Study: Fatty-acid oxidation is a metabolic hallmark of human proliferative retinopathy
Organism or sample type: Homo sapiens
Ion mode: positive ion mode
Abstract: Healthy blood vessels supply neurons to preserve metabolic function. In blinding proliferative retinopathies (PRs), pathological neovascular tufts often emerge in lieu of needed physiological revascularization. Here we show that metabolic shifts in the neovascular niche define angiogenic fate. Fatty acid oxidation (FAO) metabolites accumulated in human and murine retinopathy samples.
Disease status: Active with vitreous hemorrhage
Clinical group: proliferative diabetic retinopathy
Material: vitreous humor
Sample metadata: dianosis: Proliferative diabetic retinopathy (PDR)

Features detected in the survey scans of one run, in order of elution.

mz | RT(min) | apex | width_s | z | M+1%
260.149 | 8.74 | 2.6e5 | 4 | 1 | 12
114.091 | 8.75 | 7.9e5 | 10 | - | -
266.928 | 8.76 | 1.1e5 | 3 | - | -
90.526 | 8.76 | 9.6e5 | 2 | - | -
100.076 | 8.76 | 4.7e5 | 35 | - | -
239.967 | 8.77 | 6.3e5 | 5 | 1 | 11
280.993 | 8.77 | 3.5e5 | 4 | 1 | 16
81.520 | 8.77 | 2.6e5 | 2 | - | -
257.977 | 8.77 | 2.5e5 | 5 | - | -
176.128 | 8.77 | 2.4e5 | 6 | - | -
144.982 | 8.78 | 1.2e6 | 8 | - | -
111.039 | 8.78 | 5.8e5 | 3 | - | -
330.170 | 8.78 | 3.9e5 | 4 | 2 | 41
216.951 | 8.78 | 1.5e5 | 5 | - | -
273.917 | 8.78 | 1.4e5 | 10 | - | -
198.940 | 8.78 | 1.3e5 | 7 | - | -
125.983 | 8.79 | 3.4e5 | 4 | - | -
172.133 | 8.79 | 1.9e5 | 7 | - | -
230.186 | 8.79 | 1.7e5 | 4 | - | -
79.018 | 8.80 | 4.6e5 | 8 | - | -
102.535 | 8.80 | 2.0e5 | 6 | - | -
123.049 | 8.80 | 1.5e5 | 6 | - | -
145.049 | 8.81 | 1.7e6 | 5 | 1 | 8
282.905 | 8.81 | 6.4e5 | 18 | - | -
242.079 | 8.81 | 5.2e5 | 6 | 1 | 17
126.983 | 8.81 | 2.1e5 | 7 | - | -
129.052 | 8.81 | 1.8e5 | 14 | - | -
226.105 | 8.82 | 1.7e6 | 5 | 1 | 10
129.979 | 8.82 | 1.1e6 | 10 | - | -
208.039 | 8.82 | 9.4e5 | 12 | 1 | 10
205.120 | 8.82 | 8.0e5 | 5 | 1 | 10
99.531 | 8.82 | 6.7e5 | 9 | - | -
152.947 | 8.82 | 5.3e5 | 14 | - | -
203.793 | 8.82 | 2.9e5 | 5 | - | -
259.937 | 8.82 | 2.8e5 | 6 | - | -
88.953 | 8.82 | 2.6e5 | 7 | - | -
183.005 | 8.82 | 1.8e5 | 5 | - | -
218.910 | 8.82 | 1.5e5 | 8 | - | -
112.978 | 8.82 | 1.3e5 | 8 | - | -
203.790 | 8.82 | 1.1e5 | 4 | - | -
232.928 | 8.83 | 1.4e6 | 8 | 1 | 6
296.971 | 8.83 | 1.1e6 | 8 | 1 | 8
273.955 | 8.83 | 9.8e5 | 8 | 1 | 9
185.023 | 8.83 | 8.9e5 | 10 | 1 | 8
111.039 | 8.83 | 8.1e5 | 8 | - | -
344.875 | 8.83 | 5.8e5 | 7 | 1 | 6
171.006 | 8.83 | 5.4e5 | 9 | - | -
362.886 | 8.83 | 3.2e5 | 7 | - | -
474.833 | 8.83 | 2.7e5 | 7 | - | -
168.010 | 8.83 | 2.2e5 | 7 | - | -
91.027 | 8.83 | 2.0e5 | 7 | - | -
133.976 | 8.83 | 1.7e5 | 3 | - | -
147.990 | 8.83 | 1.3e5 | 5 | - | -
94.065 | 8.83 | 1.8e6 | 5 | 1 | 7
122.547 | 8.83 | 8.4e5 | 9 | - | -
385.902 | 8.83 | 4.4e5 | 7 | - | -
193.974 | 8.83 | 2.9e5 | 15 | - | -
323.932 | 8.83 | 2.4e5 | 13 | - | -
300.916 | 8.83 | 2.1e5 | 15 | - | -
97.991 | 8.83 | 2.1e5 | 7 | - | -
215.921 | 8.83 | 1.8e5 | 6 | - | -
412.863 | 8.83 | 1.6e5 | 12 | - | -
250.939 | 8.83 | 1.6e5 | 8 | - | -
214.084 | 8.83 | 1.1e5 | 5 | - | -
70.013 | 8.84 | 2.5e5 | 6 | - | -
394.858 | 8.84 | 2.2e5 | 10 | - | -
102.970 | 8.85 | 1.7e5 | 9 | - | -
146.117 | 8.86 | 5.8e5 | 2 | - | -
84.960 | 8.86 | 3.4e5 | 3 | - | -
371.101 | 8.86 | 1.4e5 | 8 | - | -
85.963 | 8.86 | 1.1e5 | 13 | - | -
118.086 | 8.87 | 6.6e5 | 3 | - | -
445.120 | 8.87 | 1.3e5 | 8 | - | -
250.178 | 8.88 | 2.0e5 | 17 | - | -
266.152 | 8.88 | 1.5e5 | 15 | - | -
166.086 | 8.89 | 1.7e5 | 5 | - | -
157.084 | 8.89 | 1.3e5 | 15 | - | -
138.055 | 8.90 | 1.2e6 | 2 | - | -
171.149 | 8.90 | 1.7e6 | 3 | - | -
141.066 | 8.91 | 1.5e6 | 2 | - | -
144.982 | 8.91 | 1.2e6 | 31 | - | -
167.017 | 8.91 | 1.2e5 | 3 | - | -
160.037 | 8.93 | 9.4e5 | 2 | 1 | 6
141.000 | 8.93 | 9.3e5 | 13 | - | -
229.129 | 8.93 | 2.0e5 | 5 | - | -
176.011 | 8.94 | 9.4e5 | 4 | 1 | 7
132.021 | 8.94 | 1.2e5 | 4 | - | -
102.091 | 8.95 | 1.6e5 | 8 | - | -
203.139 | 8.95 | 1.3e5 | 4 | - | -
300.202 | 8.96 | 1.1e5 | 9 | - | -
248.149 | 8.96 | 1.2e6 | 5 | 1 | 11
205.086 | 8.96 | 1.2e5 | 10 | - | -
123.092 | 8.97 | 7.6e5 | 8 | 1 | 6
125.021 | 8.98 | 2.5e5 | 5 | - | -
399.347 | 8.98 | 1.2e5 | 3 | - | -
200.068 | 8.99 | 5.2e5 | 4 | - | -
345.200 | 8.99 | 1.7e5 | 3 | - | -
162.347 | 9.00 | 6.9e5 | 6 | 1 | 6
161.879 | 9.00 | 4.7e5 | 6 | 1 | 9
143.082 | 9.00 | 2.8e5 | 5 | - | -
161.877 | 9.00 | 1.7e5 | 5 | - | -
353.220 | 9.01 | 2.4e5 | 8 | - | -
103.039 | 9.01 | 2.1e5 | 6 | - | -
323.218 | 9.01 | 1.8e5 | 4 | - | -
102.091 | 9.01 | 1.7e5 | 4 | - | -
301.173 | 9.02 | 8.9e5 | 4 | - | -
188.128 | 9.02 | 7.5e5 | 5 | 1 | 7
286.140 | 9.02 | 2.6e5 | 6 | - | -
162.106 | 9.03 | 7.2e5 | 5 | - | -
220.935 | 9.03 | 2.2e5 | 19 | - | -
269.124 | 9.03 | 1.8e5 | 4 | - | -
73.065 | 9.03 | 1.3e5 | 4 | - | -
176.128 | 9.03 | 1.1e5 | 3 | - | -
350.892 | 9.03 | 3.3e5 | 16 | - | -
117.941 | 9.03 | 2.5e5 | 2 | - | -
162.100 | 9.03 | 1.3e5 | 5 | - | -
279.191 | 9.04 | 8.4e5 | 4 | 1 | 17
118.232 | 9.04 | 6.1e5 | 3 | - | -
118.090 | 9.04 | 5.3e5 | 2 | - | -
273.121 | 9.05 | 3.1e5 | 4 | - | -
235.165 | 9.06 | 1.2e6 | 3 | 1 | 13
212.074 | 9.06 | 2.7e5 | 115 | - | -
215.089 | 9.07 | 1.1e5 | 6 | - | -
202.039 | 9.08 | 1.4e5 | 4 | - | -
118.712 | 9.08 | 1.3e5 | 3 | - | -
371.101 | 9.09 | 1.2e5 | 5 | - | -
171.149 | 9.11 | 1.8e6 | 12 | - | -
84.960 | 9.13 | 1.7e6 | 3 | - | -
288.922 | 9.13 | 2.1e5 | 16 | - | -
157.084 | 9.13 | 1.2e5 | 8 | - | -
141.000 | 9.15 | 8.9e5 | 3 | - | -
100.076 | 9.15 | 4.7e5 | 32 | 1 | 6
245.150 | 9.15 | 1.4e5 | 5 | - | -
171.149 | 9.16 | 1.8e6 | 9 | - | -
118.065 | 9.16 | 7.1e5 | 4 | - | -
241.031 | 9.16 | 3.0e5 | 8 | - | -
250.178 | 9.16 | 2.0e5 | 7 | 1 | 18
129.052 | 9.16 | 1.1e5 | 8 | - | -
83.060 | 9.18 | 4.9e5 | 4 | 1 | 5
217.107 | 9.19 | 7.1e5 | 16 | - | -
214.095 | 9.19 | 1.1e5 | 17 | - | -
292.198 | 9.22 | 2.5e5 | 7 | 1 | 11
158.092 | 9.23 | 8.9e5 | 2 | - | -
281.053 | 9.24 | 2.8e5 | 8 | 1 | 9
130.097 | 9.24 | 1.0e6 | 3 | - | -
114.091 | 9.24 | 8.9e5 | 13 | 1 | 7
70.065 | 9.24 | 2.5e5 | 2 | - | -
254.092 | 9.24 | 2.0e5 | 6 | - | -
127.098 | 9.24 | 1.8e5 | 7 | - | -
213.075 | 9.25 | 4.6e5 | 7 | 1 | 12
179.090 | 9.25 | 4.6e5 | 7 | 1 | 10
259.071 | 9.25 | 4.1e5 | 7 | 1 | 14
157.108 | 9.25 | 2.8e5 | 3 | - | -
405.150 | 9.25 | 1.5e5 | 5 | - | -
300.098 | 9.25 | 1.2e5 | 6 | - | -
349.231 | 9.26 | 1.5e6 | 5 | 1 | 12
158.092 | 9.26 | 1.3e6 | 3 | 1 | 8
393.194 | 9.26 | 4.1e5 | 4 | 1 | 11
175.383 | 9.26 | 2.5e5 | 7 | - | -
174.857 | 9.26 | 1.6e5 | 7 | - | -
403.150 | 9.26 | 1.4e5 | 4 | - | -
561.289 | 9.26 | 1.3e5 | 4 | - | -
605.253 | 9.26 | 1.2e5 | 3 | - | -
214.084 | 9.26 | 1.1e5 | 4 | - | -
189.134 | 9.27 | 1.6e6 | 2 | - | -
219.083 | 9.27 | 7.9e5 | 8 | 1 | 7
387.178 | 9.27 | 2.8e5 | 5 | 1 | 14
409.159 | 9.27 | 2.3e5 | 6 | - | -
583.271 | 9.27 | 1.1e5 | 4 | - | -
141.000 | 9.28 | 8.9e5 | 8 | - | -
180.074 | 9.28 | 1.5e5 | 7 | - | -
277.082 | 9.28 | 1.2e5 | 5 | - | -
175.125 | 9.29 | 1.9e5 | 6 | - | -
385.228 | 9.29 | 1.5e5 | 4 | - | -
276.101 | 9.29 | 1.4e5 | 6 | - | -
175.116 | 9.30 | 9.1e5 | 2 | - | -
83.060 | 9.30 | 4.5e5 | 6 | - | -
205.129 | 9.31 | 1.3e5 | 7 | - | -
84.960 | 9.31 | 8.4e5 | 3 | - | -
133.097 | 9.31 | 7.0e5 | 2 | - | -
217.107 | 9.31 | 6.4e5 | 3 | - | -
212.074 | 9.31 | 2.0e5 | 3 | 1 | 11
163.075 | 9.31 | 1.5e5 | 22 | - | -
132.102 | 9.32 | 9.8e5 | 5 | 1 | 6
70.065 | 9.32 | 4.6e5 | 5 | - | -
332.229 | 9.35 | 4.9e5 | 4 | 1 | 16
212.103 | 9.36 | 1.2e6 | 5 | 1 | 11
84.960 | 9.36 | 9.1e5 | 6 | - | -
166.084 | 9.36 | 7.4e5 | 2 | 1 | 11
70.065 | 9.36 | 7.3e5 | 2 | - | -
217.050 | 9.36 | 1.7e5 | 7 | - | -
177.061 | 9.37 | 5.2e5 | 5 | - | -
287.197 | 9.37 | 3.8e5 | 3 | 1 | 17
239.031 | 9.37 | 2.1e5 | 5 | - | -
166.084 | 9.38 | 9.9e5 | 5 | 1 | 9
182.058 | 9.38 | 1.7e5 | 5 | - | -
175.116 | 9.42 | 1.5e5 | 6 | - | -
214.095 | 9.42 | 1.2e5 | 13 | - | -
141.114 | 9.43 | 2.0e5 | 9 | - | -
115.087 | 9.44 | 1.5e6 | 6 | - | -
155.079 | 9.44 | 2.7e5 | 7 | - | -
110.071 | 9.44 | 1.6e6 | 2 | - | -
70.065 | 9.44 | 8.0e5 | 6 | - | -
141.000 | 9.45 | 1.0e6 | 4 | - | -
132.077 | 9.45 | 1.5e5 | 9 | - | -
114.091 | 9.46 | 8.5e5 | 13 | - | -
149.023 | 9.46 | 7.1e5 | 29 | - | -
231.065 | 9.46 | 5.3e5 | 7 | - | -
226.086 | 9.46 | 2.0e5 | 5 | 1 | 9
158.118 | 9.47 | 1.7e6 | 5 | 1 | 7
359.164 | 9.47 | 4.2e5 | 5 | 1 | 11
521.235 | 9.47 | 3.8e5 | 4 | 1 | 21
477.271 | 9.47 | 3.1e5 | 4 | 1 | 21
353.147 | 9.47 | 2.6e5 | 6 | - | -
131.083 | 9.47 | 1.7e5 | 5 | - | -
689.322 | 9.47 | 1.6e5 | 3 | - | -
437.191 | 9.47 | 1.4e5 | 3 | - | -
527.252 | 9.47 | 1.4e5 | 5 | - | -
156.073 | 9.47 | 1.3e5 | 5 | - | -
683.305 | 9.47 | 1.3e5 | 4 | - | -
347.138 | 9.47 | 1.2e5 | 5 | - | -
157.080 | 9.48 | 1.4e6 | 3 | - | -
331.165 | 9.48 | 5.6e5 | 5 | 1 | 13
499.253 | 9.48 | 3.1e5 | 4 | 1 | 22
101.107 | 9.48 | 2.9e5 | 5 | - | -
207.051 | 9.48 | 1.9e5 | 5 | - | -
147.316 | 9.48 | 1.4e5 | 5 | - | -
112.076 | 9.49 | 1.3e5 | 5 | - | -
149.119 | 9.50 | 1.2e5 | 5 | - | -
171.149 | 9.51 | 1.7e6 | 2 | - | -
226.116 | 9.51 | 1.9e5 | 5 | - | -
72.081 | 9.51 | 6.9e5 | 5 | - | -
157.074 | 9.51 | 2.7e5 | 10 | - | -
147.115 | 9.51 | 2.5e5 | 7 | - | -
204.134 | 9.51 | 2.0e5 | 5 | - | -
340.129 | 9.51 | 1.6e5 | 7 | 1 | 21
368.128 | 9.51 | 1.2e5 | 5 | - | -
215.139 | 9.52 | 2.9e5 | 16 | - | -
194.033 | 9.52 | 2.3e5 | 8 | - | -
226.086 | 9.52 | 1.5e5 | 4 | - | -
203.150 | 9.53 | 1.6e5 | 5 | - | -
166.086 | 9.53 | 1.2e5 | 4 | - | -
141.000 | 9.54 | 9.0e5 | 3 | - | -
179.062 | 9.54 | 2.7e5 | 9 | - | -
253.047 | 9.54 | 1.6e5 | 12 | - | -
200.041 | 9.55 | 6.8e5 | 14 | - | -
111.075 | 9.55 | 1.8e5 | 10 | - | -
205.155 | 9.55 | 1.6e5 | 4 | - | -
111.055 | 9.56 | 1.2e5 | 14 | - | -
240.029 | 9.58 | 1.7e5 | 11 | - | -
166.086 | 9.59 | 4.1e5 | 4 | 1 | 10
262.011 | 9.59 | 1.3e5 | 13 | - | -
217.155 | 9.60 | 1.7e5 | 6 | - | -
174.124 | 9.60 | 1.3e5 | 5 | - | -
156.080 | 9.60 | 1.1e5 | 5 | - | -
171.149 | 9.61 | 1.8e6 | 15 | - | -
217.107 | 9.61 | 6.8e5 | 21 | - | -
203.139 | 9.61 | 3.4e5 | 5 | 1 | 12
191.139 | 9.62 | 6.4e5 | 5 | 1 | 8
225.121 | 9.62 | 1.3e5 | 5 | - | -
238.155 | 9.66 | 1.1e5 | 5 | - | -
149.023 | 9.67 | 6.9e5 | 3 | - | -
84.960 | 9.68 | 6.3e5 | 41 | - | -
217.107 | 9.72 | 7.6e5 | 26 | - | -
144.982 | 9.74 | 8.7e5 | 49 | - | -
118.065 | 9.74 | 7.4e5 | 46 | - | -
302.135 | 9.74 | 2.5e5 | 8 | 1 | 12
276.156 | 9.78 | 1.3e5 | 7 | - | -
141.000 | 9.80 | 9.7e5 | 28 | - | -
204.147 | 9.80 | 2.4e5 | 5 | 1 | 11
172.108 | 9.80 | 1.5e5 | 5 | - | -
214.095 | 9.80 | 1.2e5 | 49 | - | -
182.985 | 9.81 | 3.9e5 | 77 | - | -
126.103 | 9.81 | 1.4e5 | 6 | - | -
128.071 | 9.88 | 1.1e5 | 105 | - | -
178.086 | 9.89 | 2.8e5 | 5 | 1 | 12
149.023 | 9.90 | 7.3e5 | 26 | - | -
114.091 | 9.93 | 8.1e5 | 32 | - | -
265.112 | 9.95 | 2.4e5 | 5 | 1 | 13
220.935 | 9.95 | 1.6e5 | 203 | - | -
100.076 | 9.97 | 4.8e5 | 99 | - | -
214.084 | 9.97 | 1.1e5 | 8 | - | -
188.176 | 10.00 | 1.8e6 | 9 | 1 | 8
171.149 | 10.02 | 1.8e6 | 60 | - | -
214.056 | 10.02 | 2.4e5 | 4 | - | -
126.103 | 10.02 | 1.5e5 | 7 | - | -
156.077 | 10.06 | 4.9e5 | 12 | - | -
244.111 | 10.10 | 1.7e5 | 5 | 1 | 11
214.084 | 10.11 | 1.4e5 | 13 | - | -
141.000 | 10.13 | 9.8e5 | 31 | - | -
161.128 | 10.13 | 3.4e5 | 6 | 1 | 8
241.155 | 10.14 | 6.3e5 | 29 | 1 | 13
217.107 | 10.23 | 7.5e5 | 6 | - | -
214.084 | 10.24 | 1.2e5 | 17 | - | -
178.086 | 10.27 | 1.3e5 | 6 | - | -
217.107 | 10.32 | 7.9e5 | 5 | - | -
149.023 | 10.32 | 7.3e5 | 13 | - | -
84.960 | 10.32 | 4.7e5 | 20 | - | -
125.986 | 10.39 | 1.8e6 | 15 | - | -
149.023 | 10.39 | 6.4e5 | 5 | - | -
252.134 | 10.41 | 3.1e5 | 6 | 1 | 11
288.922 | 10.41 | 1.7e5 | 171 | - | -
198.124 | 10.43 | 1.2e6 | 6 | 1 | 8
118.065 | 10.43 | 7.3e5 | 35 | - | -
217.107 | 10.43 | 6.9e5 | 6 | - | -
220.106 | 10.43 | 6.8e5 | 6 | 1 | 10
154.134 | 10.44 | 2.0e5 | 6 | 1 | 11
236.080 | 10.44 | 1.6e5 | 6 | 1 | 15
124.087 | 10.45 | 2.5e5 | 36 | - | -
104.107 | 10.50 | 7.7e5 | 5 | 1 | 6
280.092 | 10.51 | 9.7e5 | 5 | 1 | 7
113.107 | 10.52 | 3.6e5 | 7 | 1 | 6
192.074 | 10.52 | 1.8e5 | 20 | 1 | 9
149.023 | 10.55 | 6.8e5 | 11 | - | -
217.107 | 10.56 | 7.3e5 | 7 | - | -
144.982 | 10.59 | 6.5e5 | 7 | - | -
164.074 | 10.60 | 1.1e5 | 8 | - | -
118.065 | 10.61 | 7.3e5 | 13 | - | -
84.960 | 10.62 | 4.4e5 | 51 | - | -
125.986 | 10.63 | 1.7e6 | 14 | - | -
214.085 | 10.65 | 1.2e5 | 13 | - | -
141.000 | 10.67 | 9.7e5 | 14 | - | -
217.107 | 10.67 | 8.0e5 | 10 | - | -
144.982 | 10.67 | 6.9e5 | 43 | - | -
214.084 | 10.74 | 1.3e5 | 9 | - | -
159.149 | 10.77 | 2.7e5 | 6 | 1 | 10
260.197 | 10.77 | 2.3e5 | 6 | 1 | 18
214.094 | 10.79 | 1.3e5 | 5 | - | -
141.000 | 10.80 | 9.7e5 | 5 | - | -
217.107 | 10.84 | 8.2e5 | 7 | - | -
114.091 | 10.84 | 8.1e5 | 63 | - | -
149.023 | 10.84 | 7.9e5 | 20 | - | -
214.085 | 10.84 | 1.2e5 | 10 | - | -
214.095 | 10.84 | 1.2e5 | 30 | - | -
125.986 | 10.88 | 1.6e6 | 8 | - | -
171.149 | 10.91 | 1.7e6 | 24 | - | -
141.000 | 10.91 | 1.0e6 | 12 | - | -
118.065 | 10.91 | 7.4e5 | 38 | - | -
216.085 | 10.94 | 8.0e5 | 243 | - | -
217.107 | 10.94 | 7.5e5 | 2 | - | -
246.181 | 10.95 | 3.2e5 | 5 | 1 | 12
214.084 | 11.02 | 1.2e5 | 6 | - | -
205.155 | 11.04 | 1.6e6 | 8 | 1 | 9
217.107 | 11.04 | 7.1e5 | 7 | - | -
125.986 | 11.07 | 1.6e6 | 6 | - | -
141.000 | 11.09 | 1.0e6 | 10 | - | -
217.107 | 11.09 | 7.7e5 | 19 | - | -
125.986 | 11.15 | 1.5e6 | 3 | - | -
125.986 | 11.20 | 1.5e6 | 4 | - | -
214.084 | 11.20 | 1.2e5 | 16 | - | -
125.986 | 11.31 | 1.6e6 | 7 | - | -
129.102 | 11.31 | 3.3e5 | 7 | 1 | 7
214.084 | 11.31 | 1.2e5 | 16 | - | -
171.149 | 11.40 | 1.7e6 | 18 | - | -
125.986 | 11.40 | 1.5e6 | 13 | - | -
190.163 | 11.40 | 1.3e6 | 7 | 1 | 4
141.000 | 11.40 | 1.1e6 | 12 | - | -
114.091 | 11.40 | 7.8e5 | 17 | - | -
130.086 | 11.40 | 4.6e5 | 8 | 1 | 6
214.094 | 11.41 | 1.1e5 | 2 | - | -
209.129 | 11.42 | 1.1e5 | 7 | - | -
144.982 | 11.43 | 6.3e5 | 6 | - | -
217.107 | 11.44 | 8.2e5 | 4 | - | -
149.023 | 11.44 | 7.7e5 | 64 | - | -
214.085 | 11.46 | 1.1e5 | 14 | - | -
217.107 | 11.52 | 6.6e5 | 5 | - | -
214.095 | 11.57 | 1.4e5 | 58 | - | -
217.107 | 11.61 | 7.6e5 | 6 | - | -
173.081 | 11.61 | 1.1e5 | 145 | - | -
216.085 | 11.63 | 8.1e5 | 15 | - | -
214.085 | 11.63 | 1.1e5 | 6 | - | -
114.091 | 11.64 | 8.0e5 | 38 | - | -
217.107 | 11.64 | 7.9e5 | 7 | - | -
214.085 | 11.64 | 1.5e5 | 6 | - | -
125.986 | 11.66 | 1.4e6 | 4 | - | -
357.250 | 11.68 | 2.4e5 | 6 | 1 | 20
179.128 | 11.69 | 4.9e5 | 6 | 2 | 18
214.084 | 11.70 | 1.2e5 | 7 | - | -
125.986 | 11.71 | 1.5e6 | 4 | - | -
83.060 | 11.76 | 3.3e5 | 40 | 1 | 6
144.982 | 11.78 | 6.6e5 | 38 | - | -
163.133 | 11.78 | 5.0e5 | 331 | - | -
171.149 | 11.79 | 1.6e6 | 165 | - | -
125.986 | 11.79 | 1.4e6 | 5 | - | -
100.076 | 11.79 | 4.5e5 | 117 | - | -
214.084 | 11.80 | 1.3e5 | 9 | - | -
141.000 | 11.81 | 1.1e6 | 27 | - | -
217.107 | 11.81 | 7.3e5 | 5 | - | -
184.073 | 11.81 | 3.3e5 | 23 | - | -
216.085 | 11.84 | 7.9e5 | 12 | - | -
125.986 | 11.86 | 1.4e6 | 6 | - | -
214.084 | 11.87 | 1.4e5 | 11 | - | -
217.107 | 11.93 | 8.3e5 | 3 | - | -
214.085 | 11.94 | 1.3e5 | 9 | - | -
217.107 | 11.96 | 6.8e5 | 4 | - | -
125.986 | 11.99 | 1.4e6 | 7 | - | -
216.085 | 12.00 | 8.2e5 | 27 | - | -
118.065 | 12.00 | 7.3e5 | 44 | - | -
84.960 | 12.05 | 3.9e5 | 18 | - | -
173.081 | 12.05 | 1.1e5 | 5 | - | -
